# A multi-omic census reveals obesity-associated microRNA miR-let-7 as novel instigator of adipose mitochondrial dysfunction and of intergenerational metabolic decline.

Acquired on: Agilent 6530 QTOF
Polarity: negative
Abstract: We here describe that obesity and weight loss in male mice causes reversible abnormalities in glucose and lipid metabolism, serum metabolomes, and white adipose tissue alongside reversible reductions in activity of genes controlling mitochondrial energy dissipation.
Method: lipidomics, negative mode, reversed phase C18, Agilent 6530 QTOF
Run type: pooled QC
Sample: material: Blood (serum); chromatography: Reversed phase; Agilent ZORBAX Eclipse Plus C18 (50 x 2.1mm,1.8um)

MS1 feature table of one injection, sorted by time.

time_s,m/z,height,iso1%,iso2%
849,297.243,1.2e3,-,-
849,963.021,1.1e3,-,-
850,633.235,2.2e3,-,-
850,239.001,1.3e3,-,-
850,702.026,1.3e3,-,-
850,793.016,1.2e3,-,-
850,423.128,1.2e3,-,-
851,203.034,1.7e3,-,-
851,446.201,1.3e3,-,-
851,353.212,1.2e3,-,-
851,456.026,1.2e3,-,-
852,636.019,2.0e3,-,-
852,423.118,1.2e3,-,-
852,1039.011,1.1e3,-,-
852,170.011,1.2e3,-,-
852,457.007,1.2e3,-,-
852,1201.021,1.2e3,-,-
853,308.000,2.1e3,-,-
853,857.006,1.6e3,-,-
853,356.969,1.3e3,-,-
854,529.032,2.1e3,-,-
854,359.184,1.3e3,-,-
854,155.027,1.2e3,-,-
854,792.861,1.5e3,-,-
854,520.906,1.4e3,-,-
854,568.014,1.1e3,-,-
855,225.026,2.4e3,-,-
855,241.093,1.3e3,-,-
855,702.034,1.2e3,-,-
855,939.006,1.3e3,-,-
855,370.013,1.3e3,-,-
856,169.068,1.2e3,-,-
856,815.002,1.1e3,-,-
856,311.166,1.7e3,-,-
856,239.003,1.4e3,-,-
856,212.098,1.3e3,-,-
857,528.985,2.5e3,-,-
857,851.000,1.3e3,-,-
857,270.091,1.3e3,-,-
857,203.034,1.7e3,-,-
857,1029.028,1.3e3,-,-
858,364.979,3.3e3,-,-
858,895.015,1.7e3,-,-
858,301.008,1.6e3,-,-
858,538.022,1.5e3,-,-
858,881.036,1.5e3,-,-
858,446.206,1.2e3,-,-
858,963.036,1.2e3,-,-
859,308.002,1.8e3,-,-
860,449.028,1.3e3,-,-
860,827.024,1.1e3,-,-
861,446.982,2.9e3,-,-
861,363.136,1.2e3,-,-
861,155.080,1.2e3,-,-
862,531.020,1.4e3,-,-
862,1079.014,1.4e3,-,-
863,715.325,1.1e3,-,-
863,676.984,1.1e3,-,-
864,692.003,1.6e3,-,-
864,449.020,1.4e3,-,-
864,547.019,1.2e3,-,-
865,297.245,1.1e3,-,-
865,538.030,1.1e3,-,-
865,198.046,1.2e3,-,-
866,169.062,1.2e3,-,-
868,203.031,1.5e3,-,-
868,520.907,1.2e3,-,-
